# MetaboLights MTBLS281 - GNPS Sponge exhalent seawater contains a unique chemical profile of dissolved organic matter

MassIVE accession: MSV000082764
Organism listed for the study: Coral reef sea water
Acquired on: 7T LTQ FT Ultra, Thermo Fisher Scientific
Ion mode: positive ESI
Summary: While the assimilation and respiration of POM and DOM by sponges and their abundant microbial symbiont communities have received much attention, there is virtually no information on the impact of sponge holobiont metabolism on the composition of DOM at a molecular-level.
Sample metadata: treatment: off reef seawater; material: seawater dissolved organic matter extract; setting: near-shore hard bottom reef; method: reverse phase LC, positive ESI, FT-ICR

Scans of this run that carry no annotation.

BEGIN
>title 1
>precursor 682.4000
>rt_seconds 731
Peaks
> pic 620.2735 / 15
> pic 637.8859 / 7
> pic 638.4623 / 15
> pic 639.1309 / 9
> pic 645.9653 / 23
> pic 646.5152 / 9
> pic 647.2962 / 6
> pic 651.2509 / 8
> pic 660.9302 / 6
> pic 663.3133 / 8
> pic 664.1838 / 100
> pic 665.1699 / 48
> pic 672.6811 / 11
> pic 673.3096 / 12
END

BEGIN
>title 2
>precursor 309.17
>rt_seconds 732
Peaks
> pic 175.0042 / 5
> pic 220.0726 / 5
> pic 247.1014 / 5
> pic 249.1055 / 12
> pic 262.1490 / 5
> pic 263.0311 / 15
> pic 264.1291 / 8
> pic 265.1240 / 6
> pic 273.0575 / 19
> pic 277.0974 / 8
> pic 281.1221 / 8
> pic 290.1990 / 11
> pic 291.0549 / 100
> pic 292.1199 / 12
END

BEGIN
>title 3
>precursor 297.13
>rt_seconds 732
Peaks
> pic 233.2200 / 5
> pic 236.0242 / 4
> pic 237.1819 / 9
> pic 251.1157 / 18
> pic 252.1168 / 7
> pic 253.1045 / 9
> pic 254.1485 / 3
> pic 255.0291 / 7
> pic 261.1942 / 9
> pic 265.1151 / 3
> pic 269.0385 / 6
> pic 278.2510 / 16
> pic 279.0066 / 100
> pic 280.0698 / 13
END

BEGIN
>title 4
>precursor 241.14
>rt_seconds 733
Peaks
> pic 163.1040 / 3
> pic 177.1059 / 4
> pic 181.0173 / 11
> pic 194.9865 / 8
> pic 199.0721 / 4
> pic 204.9738 / 16
> pic 209.0574 / 3
> pic 213.1152 / 4
> pic 223.0029 / 100
> pic 223.9612 / 5
END

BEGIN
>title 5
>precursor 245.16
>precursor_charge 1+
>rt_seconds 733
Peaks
> pic 94.9581 / 11
> pic 109.0060 / 10
> pic 137.0441 / 23
> pic 151.0916 / 59
> pic 161.0352 / 30
> pic 179.1500 / 13
> pic 199.1495 / 12
> pic 201.0558 / 11
> pic 203.0986 / 22
> pic 216.1831 / 13
> pic 217.1088 / 34
> pic 226.9981 / 100
> pic 228.0295 / 23
> pic 230.1285 / 10
END

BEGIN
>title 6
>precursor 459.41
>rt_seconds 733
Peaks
> pic 379.1553 / 4
> pic 395.0038 / 6
> pic 399.1073 / 9
> pic 413.2526 / 12
> pic 414.2440 / 8
> pic 415.2720 / 15
> pic 416.1269 / 7
> pic 423.0433 / 19
> pic 423.9038 / 8
> pic 427.0795 / 7
> pic 441.1123 / 100
> pic 442.0475 / 49
> pic 443.3022 / 5
> pic 449.9441 / 11
END

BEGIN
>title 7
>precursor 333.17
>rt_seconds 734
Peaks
> pic 269.1223 / 4
> pic 271.0505 / 4
> pic 273.1397 / 7
> pic 287.0735 / 17
> pic 288.0683 / 4
> pic 289.2050 / 8
> pic 291.1157 / 3
> pic 297.2055 / 12
> pic 301.1002 / 3
> pic 305.1559 / 5
> pic 315.0207 / 100
> pic 316.1621 / 6
> pic 323.9340 / 4
END

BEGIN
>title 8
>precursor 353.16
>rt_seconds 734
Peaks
> pic 174.9586 / 3
> pic 218.9343 / 4
> pic 289.0965 / 6
> pic 293.2500 / 5
> pic 307.1329 / 17
> pic 308.2395 / 10
> pic 309.1199 / 8
> pic 317.1039 / 15
> pic 318.0029 / 4
> pic 321.1043 / 4
> pic 325.1759 / 5
> pic 334.3007 / 19
> pic 335.0810 / 100
> pic 336.0993 / 15
END

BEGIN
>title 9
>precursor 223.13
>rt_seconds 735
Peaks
> pic 123.0284 / 3
> pic 148.9867 / 4
> pic 162.9921 / 16
> pic 165.0034 / 3
> pic 167.0124 / 4
> pic 177.0009 / 15
> pic 177.9435 / 4
> pic 179.0399 / 4
> pic 181.0615 / 17
> pic 187.0955 / 4
> pic 195.1082 / 10
> pic 205.0419 / 100
> pic 205.9904 / 4
END

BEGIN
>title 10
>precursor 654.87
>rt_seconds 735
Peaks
> pic 555.4061 / 8
> pic 574.9957 / 8
> pic 590.9787 / 8
> pic 592.2533 / 7
> pic 593.9828 / 6
> pic 610.1781 / 18
> pic 611.3486 / 15
> pic 618.2512 / 31
> pic 619.0392 / 14
> pic 622.3007 / 9
> pic 623.0269 / 10
> pic 632.0159 / 8
> pic 636.1995 / 100
> pic 637.1570 / 97
END

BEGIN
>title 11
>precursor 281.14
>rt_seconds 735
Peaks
> pic 205.1448 / 3
> pic 217.1317 / 5
> pic 219.1263 / 3
> pic 220.9537 / 8
> pic 235.1003 / 16
> pic 236.0732 / 4
> pic 237.0700 / 5
> pic 239.0993 / 5
> pic 245.1263 / 14
> pic 249.0874 / 4
> pic 253.1467 / 10
> pic 262.2503 / 6
> pic 263.0109 / 100
> pic 264.0822 / 4
END

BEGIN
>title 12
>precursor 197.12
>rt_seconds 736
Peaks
> pic 82.9331 / 5
> pic 106.9492 / 4
> pic 108.9938 / 8
> pic 110.9534 / 16
> pic 124.9773 / 8
> pic 127.0432 / 5
> pic 136.9958 / 3
> pic 138.9963 / 6
> pic 151.0581 / 4
> pic 153.0040 / 7
> pic 155.0036 / 100
> pic 161.0794 / 5
> pic 169.0542 / 7
> pic 179.0111 / 31
END

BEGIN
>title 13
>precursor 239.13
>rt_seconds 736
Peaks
> pic 133.0633 / 4
> pic 151.1749 / 4
> pic 177.0932 / 4
> pic 179.0076 / 6
> pic 181.0449 / 3
> pic 183.2028 / 6
> pic 193.1247 / 18
> pic 194.0588 / 9
> pic 195.0956 / 4
> pic 196.9994 / 12
> pic 203.0850 / 12
> pic 211.0496 / 16
> pic 221.0463 / 100
> pic 221.8967 / 4
END

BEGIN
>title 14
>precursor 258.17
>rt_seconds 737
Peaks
> pic 75.8848 / 25
> pic 123.0386 / 16
> pic 165.1501 / 8
> pic 187.0848 / 10
> pic 198.0587 / 10
> pic 212.0968 / 16
> pic 213.1086 / 8
> pic 214.0629 / 14
> pic 216.1019 / 8
> pic 223.1191 / 20
> pic 230.1659 / 26
> pic 231.0367 / 8
> pic 240.0905 / 100
> pic 240.9296 / 57
END

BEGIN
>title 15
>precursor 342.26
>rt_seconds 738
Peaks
> pic 122.9972 / 19
> pic 140.0575 / 22
> pic 185.0736 / 7
> pic 280.0633 / 5
> pic 281.9972 / 6
> pic 296.0612 / 12
> pic 297.0518 / 22
> pic 298.2431 / 11
> pic 299.1716 / 8
> pic 306.1217 / 13
> pic 306.8659 / 4
> pic 314.1659 / 5
> pic 324.1508 / 100
> pic 325.0458 / 53
END

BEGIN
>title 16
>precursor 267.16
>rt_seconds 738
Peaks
> pic 179.1626 / 3
> pic 207.2012 / 4
> pic 209.0356 / 3
> pic 221.0722 / 8
> pic 222.0957 / 11
> pic 223.0495 / 5
> pic 225.0087 / 3
> pic 231.1029 / 9
> pic 239.1287 / 14
> pic 249.0357 / 100
> pic 249.8518 / 6
END

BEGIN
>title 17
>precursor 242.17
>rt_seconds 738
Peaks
> pic 154.0501 / 12
> pic 168.1348 / 3
> pic 182.0237 / 7
> pic 196.0399 / 12
> pic 197.0601 / 100
> pic 198.1609 / 8
> pic 199.0314 / 3
> pic 200.1964 / 10
> pic 206.1600 / 3
> pic 210.0093 / 3
> pic 214.1123 / 10
> pic 224.0822 / 60
> pic 225.1253 / 17
END

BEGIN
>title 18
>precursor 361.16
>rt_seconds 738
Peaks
> pic 287.1149 / 4
> pic 297.0581 / 10
> pic 299.1283 / 4
> pic 301.0041 / 4
> pic 315.1729 / 12
> pic 316.1776 / 12
> pic 317.1286 / 11
> pic 318.3174 / 11
> pic 324.3101 / 4
> pic 325.1794 / 14
> pic 329.2999 / 5
> pic 342.2398 / 27
> pic 343.0726 / 100
> pic 344.2130 / 25
END

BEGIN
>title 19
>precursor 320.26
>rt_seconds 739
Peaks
> pic 180.0433 / 100
> pic 274.0616 / 4
> pic 302.0959 / 20
END

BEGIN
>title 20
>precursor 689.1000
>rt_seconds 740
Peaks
> pic 526.3422 / 13
> pic 601.3966 / 12
> pic 609.4263 / 11
> pic 611.9302 / 10
> pic 626.2784 / 9
> pic 635.2758 / 14
> pic 644.4393 / 26
> pic 652.4386 / 9
> pic 653.2705 / 22
> pic 657.1733 / 8
> pic 661.3102 / 8
> pic 670.2587 / 100
> pic 671.2612 / 98
> pic 672.2198 / 12
END

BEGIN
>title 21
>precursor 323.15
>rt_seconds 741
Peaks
> pic 181.1723 / 7
> pic 245.1604 / 5
> pic 259.0187 / 4
> pic 263.0010 / 6
> pic 277.0549 / 13
> pic 278.0231 / 4
> pic 279.0935 / 5
> pic 281.0552 / 3
> pic 287.0396 / 14
> pic 290.8893 / 4
> pic 295.1391 / 7
> pic 305.0891 / 100
> pic 305.9609 / 9
> pic 314.2220 / 4
END

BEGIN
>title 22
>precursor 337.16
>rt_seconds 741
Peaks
> pic 237.0690 / 4
> pic 259.1081 / 4
> pic 273.1538 / 6
> pic 277.1387 / 4
> pic 277.9524 / 3
> pic 283.0935 / 5
> pic 291.1566 / 14
> pic 292.0807 / 7
> pic 293.1351 / 7
> pic 301.1235 / 17
> pic 304.9272 / 3
> pic 309.1474 / 5
> pic 319.0345 / 100
> pic 320.1035 / 9
END

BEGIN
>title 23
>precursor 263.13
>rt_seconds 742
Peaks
> pic 189.1519 / 5
> pic 190.1196 / 5
> pic 199.0956 / 5
> pic 203.1144 / 10
> pic 204.1309 / 5
> pic 216.9969 / 20
> pic 218.0691 / 5
> pic 218.9709 / 15
> pic 221.1376 / 8
> pic 227.1370 / 7
> pic 235.1281 / 10
> pic 244.2161 / 4
> pic 245.0557 / 100
> pic 246.0453 / 7
END

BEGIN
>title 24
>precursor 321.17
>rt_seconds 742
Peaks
> pic 112.0091 / 3
> pic 180.1428 / 100
> pic 181.0876 / 29
> pic 257.1640 / 3
> pic 261.0620 / 4
> pic 275.0869 / 9
> pic 285.0609 / 6
> pic 303.1214 / 39
> pic 304.0967 / 3
END

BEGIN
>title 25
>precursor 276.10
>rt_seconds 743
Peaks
> pic 149.0171 / 7
> pic 215.2214 / 6
> pic 216.1141 / 7
> pic 228.2387 / 5
> pic 230.1456 / 19
> pic 231.0946 / 7
> pic 232.2189 / 13
> pic 233.1133 / 9
> pic 234.2519 / 5
> pic 240.2265 / 5
> pic 248.1229 / 18
> pic 257.1974 / 16
> pic 258.0673 / 100
> pic 259.1061 / 11
END

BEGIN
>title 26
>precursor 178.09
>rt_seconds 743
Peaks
> pic 87.8690 / 66
> pic 94.9706 / 5
> pic 107.0290 / 6
> pic 109.9772 / 8
> pic 122.0886 / 11
> pic 131.9704 / 12
> pic 134.8908 / 7
> pic 136.1400 / 32
> pic 150.0036 / 100
> pic 157.9509 / 10
> pic 159.9921 / 43
> pic 160.8673 / 13
> pic 163.0065 / 90
END

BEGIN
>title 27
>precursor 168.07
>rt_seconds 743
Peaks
> pic 98.0839 / 12
> pic 108.0985 / 9
> pic 109.0062 / 7
> pic 110.0572 / 6
> pic 121.9942 / 6
> pic 123.9221 / 13
> pic 124.9872 / 4
> pic 125.9517 / 100
> pic 127.0234 / 8
> pic 136.1424 / 4
> pic 138.0190 / 19
> pic 140.0403 / 27
> pic 149.9055 / 32
> pic 151.0336 / 6
END

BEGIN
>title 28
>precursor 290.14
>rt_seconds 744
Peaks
> pic 108.9295 / 11
> pic 150.9534 / 9
> pic 169.0200 / 11
> pic 183.0436 / 4
> pic 201.1182 / 10
> pic 230.0378 / 4
> pic 244.0698 / 13
> pic 245.0539 / 5
> pic 248.1551 / 4
> pic 258.1394 / 7
> pic 262.0884 / 9
> pic 271.0524 / 6
> pic 272.0490 / 65
> pic 273.0257 / 100
END

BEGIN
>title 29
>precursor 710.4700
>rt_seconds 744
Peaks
> pic 614.8249 / 5
> pic 624.2911 / 5
> pic 628.4289 / 4
> pic 647.4632 / 5
> pic 650.9652 / 4
> pic 656.9399 / 4
> pic 665.7460 / 18
> pic 666.3657 / 19
> pic 667.0652 / 4
> pic 669.7151 / 5
> pic 674.1912 / 12
> pic 675.1968 / 6
> pic 692.2603 / 100
> pic 693.2031 / 19
END

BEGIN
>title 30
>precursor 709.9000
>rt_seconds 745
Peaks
> pic 564.2781 / 6
> pic 637.2134 / 6
> pic 646.3118 / 10
> pic 647.3624 / 14
> pic 664.1002 / 8
> pic 665.1378 / 19
> pic 666.0812 / 14
> pic 673.2247 / 21
> pic 674.1728 / 17
> pic 677.1957 / 11
> pic 680.2171 / 6
> pic 691.2769 / 100
> pic 692.2523 / 45
> pic 700.4299 / 7
END

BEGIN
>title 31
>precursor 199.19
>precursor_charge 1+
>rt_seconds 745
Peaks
> pic 82.9506 / 8
> pic 83.8992 / 8
> pic 97.0023 / 12
> pic 97.9628 / 7
> pic 124.9572 / 9
> pic 153.0641 / 20
> pic 154.0163 / 7
> pic 156.9813 / 14
> pic 157.9361 / 24
> pic 163.0719 / 15
> pic 167.0617 / 9
> pic 171.0473 / 38
> pic 181.0246 / 100
> pic 182.1350 / 16
END

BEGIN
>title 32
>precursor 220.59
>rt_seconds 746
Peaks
> pic 118.9485 / 5
> pic 161.0211 / 6
> pic 164.0856 / 6
> pic 174.1115 / 6
> pic 175.0234 / 18
> pic 176.0906 / 6
> pic 177.0816 / 10
> pic 178.0560 / 11
> pic 179.1365 / 12
> pic 189.0169 / 9
> pic 192.0698 / 20
> pic 193.1224 / 16
> pic 202.0319 / 87
> pic 203.0479 / 100
END

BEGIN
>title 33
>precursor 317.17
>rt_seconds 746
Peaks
> pic 253.0162 / 7
> pic 255.0076 / 6
> pic 257.2037 / 5
> pic 271.0843 / 15
> pic 272.0533 / 5
> pic 273.1357 / 6
> pic 281.0905 / 16
> pic 285.0930 / 3
> pic 289.0630 / 6
> pic 299.0518 / 100
> pic 317.1658 / 15
END

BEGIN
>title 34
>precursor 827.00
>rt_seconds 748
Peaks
> pic 373.0881 / 7
> pic 489.1701 / 8
> pic 578.1502 / 6
> pic 781.4895 / 10
> pic 782.2830 / 25
> pic 783.0312 / 13
> pic 790.3845 / 16
> pic 791.2068 / 10
> pic 795.2770 / 6
> pic 798.3734 / 11
> pic 801.3989 / 7
> pic 804.8845 / 6
> pic 808.2475 / 100
> pic 809.0362 / 63
END

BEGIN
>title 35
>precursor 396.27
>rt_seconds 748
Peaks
> pic 260.1392 / 7
> pic 306.3198 / 23
> pic 324.2358 / 33
> pic 333.1966 / 6
> pic 336.2298 / 6
> pic 350.1889 / 24
> pic 351.0363 / 15
> pic 352.2288 / 9
> pic 360.2613 / 15
> pic 364.1908 / 6
> pic 368.1534 / 7
> pic 378.0887 / 100
> pic 379.1022 / 37
> pic 387.1982 / 10
END

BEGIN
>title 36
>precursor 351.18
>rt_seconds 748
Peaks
> pic 273.2048 / 4
> pic 287.1904 / 6
> pic 289.1509 / 4
> pic 291.2999 / 6
> pic 297.1284 / 4
> pic 305.0846 / 11
> pic 306.2402 / 6
> pic 307.1457 / 7
> pic 314.0703 / 4
> pic 315.1303 / 18
> pic 319.1882 / 4
> pic 332.2318 / 13
> pic 333.0922 / 100
> pic 334.1266 / 11
END

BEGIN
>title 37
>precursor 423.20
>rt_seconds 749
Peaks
> pic 359.0139 / 5
> pic 360.2225 / 4
> pic 360.9215 / 3
> pic 361.4312 / 4
> pic 363.1907 / 4
> pic 369.0435 / 4
> pic 377.0156 / 12
> pic 377.9495 / 11
> pic 379.1420 / 9
> pic 387.1833 / 13
> pic 390.9937 / 4
> pic 404.2471 / 12
> pic 405.0866 / 100
> pic 406.1287 / 12
END

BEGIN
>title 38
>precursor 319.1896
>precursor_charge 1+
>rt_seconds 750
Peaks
> pic 231.1570 / 4
> pic 255.0971 / 8
> pic 259.0862 / 9
> pic 272.7164 / 4
> pic 273.2519 / 10
> pic 274.1798 / 3
> pic 275.0760 / 4
> pic 283.2000 / 16
> pic 287.0897 / 4
> pic 291.1039 / 3
> pic 301.0203 / 100
> pic 302.0217 / 4
END

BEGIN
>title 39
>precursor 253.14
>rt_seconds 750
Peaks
> pic 188.9944 / 5
> pic 193.0020 / 8
> pic 197.1287 / 7
> pic 207.1825 / 8
> pic 208.1382 / 5
> pic 209.0786 / 6
> pic 210.0159 / 4
> pic 211.1502 / 5
> pic 217.0634 / 11
> pic 221.2203 / 5
> pic 225.1332 / 7
> pic 234.0483 / 4
> pic 235.0768 / 100
> pic 236.1500 / 4
END

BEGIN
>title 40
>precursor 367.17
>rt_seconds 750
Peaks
> pic 225.0971 / 5
> pic 287.1755 / 4
> pic 303.2682 / 4
> pic 321.0249 / 12
> pic 322.0757 / 9
> pic 323.2097 / 4
> pic 331.0689 / 15
> pic 332.1339 / 3
> pic 335.1173 / 3
> pic 339.3540 / 3
> pic 348.2242 / 17
> pic 349.1570 / 100
> pic 350.0560 / 13
END

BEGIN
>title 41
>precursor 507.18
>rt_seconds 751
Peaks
> pic 443.3168 / 5
> pic 445.2151 / 6
> pic 447.1832 / 6
> pic 453.1931 / 6
> pic 463.3436 / 4
> pic 470.1453 / 5
> pic 470.9916 / 15
> pic 474.9096 / 5
> pic 475.7766 / 5
> pic 479.7559 / 8
> pic 488.2798 / 13
> pic 489.1390 / 100
> pic 490.1939 / 15
> pic 498.4363 / 10
END

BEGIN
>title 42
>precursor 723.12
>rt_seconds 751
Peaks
> pic 577.0541 / 6
> pic 591.1967 / 9
> pic 657.3575 / 7
> pic 660.9671 / 6
> pic 661.5430 / 8
> pic 678.3821 / 6
> pic 679.2523 / 17
> pic 686.2896 / 7
> pic 687.1523 / 16
> pic 692.4490 / 7
> pic 704.3371 / 44
> pic 705.2642 / 100
> pic 706.2715 / 11
> pic 713.7386 / 10
END

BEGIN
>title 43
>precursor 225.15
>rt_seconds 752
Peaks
> pic 118.9788 / 4
> pic 139.1683 / 5
> pic 150.8446 / 4
> pic 160.9498 / 5
> pic 164.9502 / 10
> pic 178.8994 / 12
> pic 179.9717 / 4
> pic 181.0298 / 6
> pic 183.0452 / 5
> pic 189.1127 / 8
> pic 189.8370 / 5
> pic 197.1160 / 10
> pic 207.0287 / 100
> pic 208.1059 / 9
END

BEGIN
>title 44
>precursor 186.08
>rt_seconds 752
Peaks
> pic 88.0909 / 6
> pic 125.9613 / 24
> pic 126.8599 / 7
> pic 137.9685 / 8
> pic 140.1216 / 5
> pic 143.8990 / 30
> pic 167.9969 / 100
> pic 169.0045 / 3
END

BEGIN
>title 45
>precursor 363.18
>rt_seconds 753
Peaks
> pic 299.0808 / 5
> pic 301.1960 / 3
> pic 303.0602 / 4
> pic 317.0942 / 10
> pic 318.2136 / 3
> pic 319.1937 / 8
> pic 327.0226 / 14
> pic 344.2006 / 10
> pic 345.0759 / 100
> pic 346.1529 / 11
END

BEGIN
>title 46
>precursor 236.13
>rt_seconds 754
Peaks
> pic 96.9113 / 11
> pic 134.0689 / 5
> pic 162.0398 / 36
> pic 163.0695 / 4
> pic 172.1489 / 4
> pic 176.0783 / 6
> pic 190.0754 / 43
> pic 191.0515 / 7
> pic 192.1201 / 24
> pic 193.9698 / 7
> pic 208.1616 / 12
> pic 218.0233 / 100
> pic 219.1979 / 5
> pic 236.1323 / 70
END

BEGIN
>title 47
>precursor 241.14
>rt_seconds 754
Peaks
> pic 163.0010 / 4
> pic 181.0360 / 10
> pic 195.0202 / 4
> pic 205.0261 / 15
> pic 213.1698 / 8
> pic 223.0221 / 100
> pic 224.0619 / 5
END

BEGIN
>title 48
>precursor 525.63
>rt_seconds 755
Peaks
> pic 419.2310 / 5
> pic 463.1331 / 5
> pic 472.1759 / 7
> pic 480.3655 / 16
> pic 481.1940 / 12
> pic 482.2830 / 5
> pic 489.1811 / 18
> pic 489.9893 / 12
> pic 497.2104 / 5
> pic 507.1025 / 100
> pic 508.1057 / 77
> pic 515.5986 / 7
> pic 516.2640 / 16
> pic 516.8129 / 7
END

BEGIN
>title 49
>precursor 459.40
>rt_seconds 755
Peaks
> pic 250.2373 / 5
> pic 367.0839 / 4
> pic 383.1145 / 4
> pic 397.2093 / 5
> pic 399.2032 / 7
> pic 413.1731 / 8
> pic 414.0672 / 6
> pic 415.0924 / 14
> pic 416.1950 / 10
> pic 423.1710 / 21
> pic 424.1957 / 8
> pic 441.0482 / 100
> pic 442.1404 / 37
> pic 449.8953 / 6
END

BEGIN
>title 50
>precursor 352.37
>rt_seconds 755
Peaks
> pic 288.1053 / 7
> pic 289.1742 / 4
> pic 290.1336 / 3
> pic 292.1283 / 4
> pic 306.2363 / 10
> pic 307.0145 / 25
> pic 308.1578 / 11
> pic 309.2173 / 7
> pic 310.0059 / 5
> pic 316.1249 / 15
> pic 317.0742 / 6
> pic 324.1852 / 4
> pic 334.0745 / 100
> pic 335.0944 / 61
END

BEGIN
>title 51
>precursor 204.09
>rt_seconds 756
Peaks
> pic 125.9294 / 45
> pic 137.8925 / 9
> pic 158.1044 / 4
> pic 161.9762 / 7
> pic 167.9461 / 29
> pic 172.1239 / 5
> pic 175.0781 / 4
> pic 175.9517 / 13
> pic 185.9802 / 100
> pic 187.0713 / 3
END

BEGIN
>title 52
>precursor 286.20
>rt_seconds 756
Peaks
> pic 212.2196 / 8
> pic 223.1665 / 8
> pic 226.1664 / 12
> pic 227.1875 / 5
> pic 228.0385 / 5
> pic 240.0879 / 9
> pic 241.0951 / 100
> pic 242.0970 / 8
> pic 254.0349 / 9
> pic 258.1126 / 12
> pic 259.0070 / 7
> pic 265.1513 / 4
> pic 268.0654 / 90
> pic 269.0859 / 25
END

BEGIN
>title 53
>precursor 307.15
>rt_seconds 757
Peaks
> pic 175.0400 / 4
> pic 238.1572 / 8
> pic 243.2347 / 6
> pic 247.0714 / 7
> pic 260.2725 / 5
> pic 261.0682 / 11
> pic 263.1348 / 3
> pic 265.1468 / 5
> pic 271.0969 / 13
> pic 275.0129 / 5
> pic 279.2328 / 6
> pic 288.1603 / 9
> pic 289.1058 / 100
> pic 290.1629 / 6
END

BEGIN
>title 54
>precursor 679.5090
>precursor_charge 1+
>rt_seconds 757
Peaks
> pic 435.2863 / 6
> pic 607.1584 / 5
> pic 625.0565 / 4
> pic 635.1896 / 10
> pic 635.9008 / 6
> pic 636.4846 / 5
> pic 643.1819 / 15
> pic 644.1404 / 5
> pic 652.0417 / 7
> pic 657.0066 / 4
> pic 661.2258 / 100
> pic 662.1193 / 42
> pic 669.8043 / 6
> pic 670.4357 / 4
END

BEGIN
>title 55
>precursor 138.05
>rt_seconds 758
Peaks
> pic 68.9297 / 9
> pic 81.8897 / 12
> pic 94.0620 / 3
> pic 95.9035 / 100
> pic 109.9215 / 35
> pic 119.9341 / 25
> pic 120.9213 / 4
END

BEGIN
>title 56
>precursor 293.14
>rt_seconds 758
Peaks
> pic 199.1247 / 3
> pic 229.0296 / 5
> pic 233.0189 / 5
> pic 247.0575 / 14
> pic 248.0256 / 5
> pic 249.0771 / 4
> pic 251.1774 / 4
> pic 257.0135 / 10
> pic 265.0768 / 9
> pic 274.1815 / 14
> pic 275.0312 / 100
> pic 275.9581 / 4
END

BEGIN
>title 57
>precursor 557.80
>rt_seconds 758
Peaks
> pic 411.0389 / 4
> pic 477.2357 / 6
> pic 495.2825 / 8
> pic 512.2261 / 10
> pic 513.1827 / 24
> pic 514.1826 / 7
> pic 517.4105 / 4
> pic 521.0558 / 15
> pic 522.2171 / 9
> pic 526.0863 / 6
> pic 539.1722 / 100
> pic 540.1122 / 75
> pic 541.0795 / 7
> pic 548.4496 / 7
END

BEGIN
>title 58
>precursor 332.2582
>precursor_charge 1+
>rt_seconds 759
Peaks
> pic 123.9299 / 5
> pic 138.1172 / 7
> pic 152.0361 / 6
> pic 166.1732 / 30
> pic 268.0798 / 5
> pic 286.1839 / 11
> pic 287.1362 / 6
> pic 288.2496 / 28
> pic 289.3415 / 5
> pic 296.0510 / 8
> pic 297.0764 / 7
> pic 304.2436 / 10
> pic 314.0959 / 100
> pic 315.0552 / 23
END

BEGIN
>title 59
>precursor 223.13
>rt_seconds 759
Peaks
> pic 149.0775 / 4
> pic 152.9956 / 10
> pic 159.0699 / 4
> pic 163.0403 / 20
> pic 165.0123 / 6
> pic 167.0324 / 4
> pic 177.0305 / 21
> pic 179.1481 / 5
> pic 181.0458 / 12
> pic 191.1263 / 5
> pic 195.0753 / 9
> pic 205.0932 / 100
> pic 206.0964 / 7
> pic 208.0817 / 6
END

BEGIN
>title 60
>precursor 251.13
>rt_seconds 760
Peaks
> pic 164.1268 / 4
> pic 164.9987 / 4
> pic 177.0802 / 5
> pic 187.0297 / 3
> pic 189.1448 / 3
> pic 191.1950 / 10
> pic 195.1533 / 8
> pic 205.1407 / 15
> pic 209.1608 / 4
> pic 215.0701 / 8
> pic 223.1553 / 5
> pic 232.1611 / 4
> pic 233.0741 / 100
> pic 234.0537 / 3
END

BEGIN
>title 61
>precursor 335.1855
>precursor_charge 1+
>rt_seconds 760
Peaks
> pic 215.0987 / 4
> pic 235.2099 / 3
> pic 257.1691 / 5
> pic 271.1647 / 9
> pic 273.0358 / 6
> pic 275.0617 / 8
> pic 289.0039 / 14
> pic 291.0263 / 14
> pic 299.0472 / 13
> pic 303.0264 / 5
> pic 307.0416 / 6
> pic 316.2551 / 5
> pic 317.0831 / 100
> pic 318.1096 / 9
END

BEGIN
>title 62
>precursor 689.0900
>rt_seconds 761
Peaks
> pic 560.3262 / 6
> pic 609.2998 / 8
> pic 625.2050 / 6
> pic 635.1841 / 8
> pic 644.2188 / 10
> pic 645.2341 / 21
> pic 652.0289 / 6
> pic 652.8440 / 13
> pic 653.5297 / 9
> pic 666.3090 / 8
> pic 670.1243 / 80
> pic 671.2090 / 100
> pic 672.4176 / 5
> pic 679.2332 / 5
END

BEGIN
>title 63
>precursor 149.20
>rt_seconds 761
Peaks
> pic 93.0112 / 18
> pic 104.9568 / 48
> pic 106.9478 / 38
> pic 107.8692 / 28
> pic 116.8727 / 5
> pic 120.9881 / 87
> pic 131.0718 / 100
> pic 133.1179 / 13
END

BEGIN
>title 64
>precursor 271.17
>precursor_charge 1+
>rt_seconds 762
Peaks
> pic 210.0891 / 14
> pic 211.1613 / 100
> pic 225.1153 / 12
> pic 227.2115 / 5
> pic 229.0551 / 5
> pic 235.1071 / 5
> pic 243.1749 / 6
> pic 253.0660 / 39
END

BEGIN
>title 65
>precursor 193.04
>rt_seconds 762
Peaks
> pic 132.9900 / 10
> pic 135.0476 / 6
> pic 136.9732 / 5
> pic 147.1242 / 12
> pic 149.0115 / 4
> pic 150.1247 / 5
> pic 150.9912 / 19
> pic 151.9811 / 14
> pic 164.0743 / 6
> pic 165.0718 / 17
> pic 174.0981 / 7
> pic 174.9907 / 100
> pic 176.0138 / 4
END

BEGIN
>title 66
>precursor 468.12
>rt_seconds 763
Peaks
> pic 280.2138 / 19
> pic 322.0958 / 20
> pic 340.2289 / 100
> pic 405.1410 / 6
> pic 406.1312 / 5
> pic 422.2336 / 10
> pic 423.1600 / 11
> pic 424.1731 / 6
> pic 431.0577 / 6
> pic 432.0347 / 12
> pic 433.0682 / 9
> pic 449.1142 / 59
> pic 450.1997 / 80
> pic 451.0707 / 15
END

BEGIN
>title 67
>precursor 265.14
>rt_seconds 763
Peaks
> pic 177.0384 / 3
> pic 187.0788 / 5
> pic 205.1664 / 14
> pic 207.1001 / 6
> pic 219.1719 / 13
> pic 220.0570 / 4
> pic 221.1362 / 4
> pic 222.9918 / 13
> pic 229.0464 / 9
> pic 233.1042 / 3
> pic 237.1336 / 10
> pic 247.0516 / 100
> pic 248.0388 / 5
END

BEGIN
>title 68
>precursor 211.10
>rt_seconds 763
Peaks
> pic 108.8998 / 5
> pic 148.9380 / 100
> pic 151.0607 / 9
> pic 153.0804 / 7
> pic 165.0135 / 6
> pic 169.0115 / 12
> pic 193.0023 / 38
END

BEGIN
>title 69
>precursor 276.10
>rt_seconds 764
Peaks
> pic 110.0180 / 9
> pic 176.0608 / 6
> pic 216.0110 / 11
> pic 217.1332 / 5
> pic 230.1286 / 18
> pic 230.9445 / 5
> pic 232.1658 / 11
> pic 233.1544 / 5
> pic 234.1094 / 10
> pic 240.1297 / 6
> pic 248.1551 / 5
> pic 257.2409 / 15
> pic 258.1302 / 100
> pic 259.1386 / 20
END

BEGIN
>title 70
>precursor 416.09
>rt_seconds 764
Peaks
> pic 338.0846 / 13
> pic 397.2606 / 12
> pic 398.0358 / 100
> pic 399.0785 / 4
END

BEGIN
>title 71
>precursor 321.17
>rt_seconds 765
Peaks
> pic 243.0306 / 4
> pic 257.1323 / 6
> pic 259.1431 / 3
> pic 261.0455 / 8
> pic 267.1499 / 5
> pic 275.0263 / 19
> pic 276.1971 / 5
> pic 277.0119 / 5
> pic 285.0651 / 15
> pic 289.1317 / 8
> pic 293.0162 / 6
> pic 303.0642 / 100
> pic 304.0694 / 6
END

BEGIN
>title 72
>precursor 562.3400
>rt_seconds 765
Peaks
> pic 434.2888 / 7
> pic 500.2973 / 15
> pic 516.1499 / 9
> pic 517.3025 / 14
> pic 518.2100 / 15
> pic 520.5069 / 7
> pic 526.1973 / 18
> pic 527.1581 / 17
> pic 531.0207 / 6
> pic 533.2373 / 7
> pic 544.0587 / 100
> pic 544.9073 / 75
> pic 553.5480 / 30
> pic 554.1901 / 10
END

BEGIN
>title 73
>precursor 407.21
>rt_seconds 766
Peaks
> pic 246.2208 / 5
> pic 305.3019 / 4
> pic 325.1597 / 5
> pic 347.0971 / 7
> pic 353.1987 / 7
> pic 361.1123 / 14
> pic 361.9942 / 7
> pic 363.1687 / 4
> pic 364.2592 / 4
> pic 371.0615 / 27
> pic 375.1271 / 5
> pic 388.3565 / 4
> pic 389.1180 / 100
> pic 390.0538 / 15
END

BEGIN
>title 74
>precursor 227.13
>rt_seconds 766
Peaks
> pic 153.1275 / 4
> pic 166.9966 / 10
> pic 167.8702 / 6
> pic 169.0583 / 18
> pic 181.1759 / 62
> pic 181.9824 / 5
> pic 183.0219 / 4
> pic 185.0451 / 9
> pic 191.0621 / 6
> pic 195.1682 / 4
> pic 196.9765 / 4
> pic 199.0284 / 15
> pic 208.9762 / 100
> pic 210.0810 / 4
END

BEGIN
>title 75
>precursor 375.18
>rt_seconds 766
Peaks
> pic 247.2398 / 4
> pic 259.0571 / 8
> pic 311.1057 / 8
> pic 315.1310 / 4
> pic 327.9926 / 4
> pic 329.1081 / 16
> pic 330.2043 / 9
> pic 330.9811 / 5
> pic 339.1492 / 14
> pic 343.1376 / 5
> pic 347.0878 / 4
> pic 356.1546 / 17
> pic 357.0382 / 100
> pic 358.1561 / 12
END

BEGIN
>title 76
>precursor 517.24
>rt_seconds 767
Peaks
> pic 389.4178 / 3
> pic 452.8832 / 5
> pic 454.4589 / 4
> pic 456.2043 / 4
> pic 467.2061 / 4
> pic 472.1452 / 7
> pic 473.1160 / 7
> pic 481.1089 / 22
> pic 484.7112 / 5
> pic 489.2030 / 5
> pic 498.2069 / 8
> pic 499.1263 / 100
> pic 500.0222 / 14
> pic 508.2164 / 4
END

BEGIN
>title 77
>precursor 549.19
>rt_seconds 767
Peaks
> pic 421.1616 / 6
> pic 485.3626 / 3
> pic 487.0778 / 5
> pic 491.3414 / 4
> pic 499.0417 / 16
> pic 503.1610 / 11
> pic 504.3073 / 5
> pic 505.2188 / 10
> pic 513.1486 / 14
> pic 530.2629 / 30
> pic 531.1669 / 100
> pic 532.0252 / 9
> pic 539.5652 / 4
> pic 540.3439 / 3
END

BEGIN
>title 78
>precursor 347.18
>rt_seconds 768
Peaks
> pic 283.1894 / 8
> pic 285.2643 / 3
> pic 287.2166 / 6
> pic 301.1201 / 11
> pic 302.1568 / 4
> pic 303.0534 / 5
> pic 311.1567 / 17
> pic 315.1445 / 5
> pic 319.1786 / 3
> pic 328.2573 / 5
> pic 329.0998 / 100
> pic 330.1099 / 5
END

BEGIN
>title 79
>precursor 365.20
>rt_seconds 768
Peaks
> pic 237.2437 / 4
> pic 287.1681 / 4
> pic 301.1258 / 5
> pic 304.1306 / 3
> pic 319.0498 / 12
> pic 320.1516 / 6
> pic 321.1655 / 6
> pic 329.0800 / 16
> pic 337.0362 / 5
> pic 346.1859 / 12
> pic 347.1141 / 100
> pic 348.0710 / 14
END

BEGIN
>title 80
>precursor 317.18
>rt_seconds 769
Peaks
> pic 191.0580 / 14
> pic 200.0155 / 24
> pic 229.0905 / 4
> pic 253.2150 / 8
> pic 255.1735 / 6
> pic 256.3100 / 33
> pic 257.1921 / 11
> pic 271.1869 / 20
> pic 273.1272 / 10
> pic 275.0444 / 6
> pic 281.2392 / 10
> pic 289.2302 / 16
> pic 299.0885 / 100
> pic 300.0576 / 8
END

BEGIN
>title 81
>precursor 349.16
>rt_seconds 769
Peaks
> pic 223.1005 / 3
> pic 261.2681 / 4
> pic 271.0359 / 4
> pic 285.2241 / 8
> pic 287.1207 / 3
> pic 289.1031 / 5
> pic 295.0407 / 3
> pic 303.1506 / 11
> pic 304.0368 / 5
> pic 304.9557 / 3
> pic 313.0630 / 22
> pic 321.2027 / 4
> pic 331.1060 / 100
> pic 332.0927 / 7
END

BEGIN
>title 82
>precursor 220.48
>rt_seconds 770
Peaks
> pic 161.0443 / 14
> pic 174.0695 / 20
> pic 174.9925 / 26
> pic 176.0542 / 11
> pic 176.9934 / 17
> pic 178.0515 / 14
> pic 179.1877 / 12
> pic 192.0645 / 13
> pic 193.1479 / 19
> pic 201.9360 / 100
> pic 203.0176 / 61
> pic 203.9364 / 6
> pic 205.0378 / 8
> pic 206.0743 / 12
END

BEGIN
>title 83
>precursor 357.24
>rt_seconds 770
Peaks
> pic 143.9686 / 66
> pic 254.1672 / 13
> pic 264.1079 / 6
> pic 282.1914 / 23
> pic 297.2061 / 71
> pic 298.0929 / 4
> pic 311.0888 / 12
> pic 312.2466 / 5
> pic 313.2472 / 5
> pic 321.1224 / 15
> pic 325.2207 / 5
> pic 328.9824 / 7
> pic 339.1154 / 100
> pic 340.1663 / 22
END

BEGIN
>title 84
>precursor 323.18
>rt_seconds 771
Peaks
> pic 245.0686 / 3
> pic 259.0745 / 7
> pic 263.1305 / 8
> pic 269.2113 / 4
> pic 277.1778 / 10
> pic 278.0627 / 4
> pic 279.1320 / 4
> pic 287.1105 / 13
> pic 291.1804 / 3
> pic 295.1585 / 6
> pic 305.0214 / 100
> pic 306.2366 / 7
END

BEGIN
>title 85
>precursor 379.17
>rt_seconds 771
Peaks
> pic 287.1348 / 3
> pic 315.2019 / 9
> pic 317.2445 / 4
> pic 319.2572 / 5
> pic 333.1005 / 15
> pic 334.1192 / 7
> pic 335.2328 / 11
> pic 342.1582 / 4
> pic 343.1562 / 14
> pic 347.1309 / 3
> pic 351.2361 / 4
> pic 360.2386 / 16
> pic 361.1220 / 100
> pic 362.1483 / 10
END

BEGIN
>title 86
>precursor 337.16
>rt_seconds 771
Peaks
> pic 245.0289 / 4
> pic 273.2116 / 6
> pic 275.1280 / 3
> pic 277.1197 / 4
> pic 291.0984 / 10
> pic 292.0806 / 5
> pic 293.1418 / 5
> pic 295.1387 / 4
> pic 301.1985 / 16
> pic 309.1095 / 5
> pic 318.2151 / 4
> pic 319.1236 / 100
> pic 320.0989 / 11
END

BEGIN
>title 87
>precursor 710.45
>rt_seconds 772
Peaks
> pic 492.0409 / 5
> pic 565.3153 / 8
> pic 566.1100 / 7
> pic 630.2992 / 5
> pic 648.2769 / 7
> pic 666.2055 / 13
> pic 667.0588 / 11
> pic 670.8774 / 5
> pic 674.1507 / 10
> pic 687.9428 / 6
> pic 692.1179 / 100
> pic 693.1727 / 29
> pic 698.6760 / 9
> pic 700.7078 / 7
END

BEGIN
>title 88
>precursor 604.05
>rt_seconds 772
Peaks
> pic 225.9864 / 27
> pic 337.0435 / 5
> pic 397.1057 / 8
> pic 441.0237 / 17
> pic 458.0954 / 7
> pic 459.0345 / 42
> pic 476.0576 / 100
> pic 558.0588 / 5
> pic 559.3696 / 7
> pic 560.1632 / 5
> pic 567.3306 / 7
> pic 568.1772 / 8
> pic 585.2436 / 37
> pic 586.0822 / 79
END

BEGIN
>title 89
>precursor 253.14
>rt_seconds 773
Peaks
> pic 193.1680 / 7
> pic 196.9991 / 6
> pic 207.0352 / 15
> pic 208.0873 / 3
> pic 209.0821 / 5
> pic 211.0952 / 6
> pic 217.0911 / 8
> pic 225.0886 / 10
> pic 235.0807 / 100
> pic 236.1828 / 7
END

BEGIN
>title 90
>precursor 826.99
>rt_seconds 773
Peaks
> pic 522.3843 / 11
> pic 526.0428 / 11
> pic 664.0173 / 14
> pic 715.2816 / 13
> pic 746.7158 / 16
> pic 759.8527 / 12
> pic 762.9573 / 10
> pic 763.9699 / 20
> pic 773.2055 / 20
> pic 782.1227 / 20
> pic 791.2352 / 22
> pic 808.1282 / 100
> pic 809.1468 / 70
> pic 818.0297 / 23
END

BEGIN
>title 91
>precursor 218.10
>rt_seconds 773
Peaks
> pic 126.0729 / 27
> pic 138.0643 / 6
> pic 147.0111 / 39
> pic 148.1726 / 7
> pic 160.1442 / 10
> pic 167.9396 / 50
> pic 172.0237 / 13
> pic 174.0178 / 15
> pic 176.0586 / 22
> pic 185.9969 / 51
> pic 189.9663 / 36
> pic 199.9496 / 100
> pic 201.0412 / 14
> pic 218.1016 / 87
END
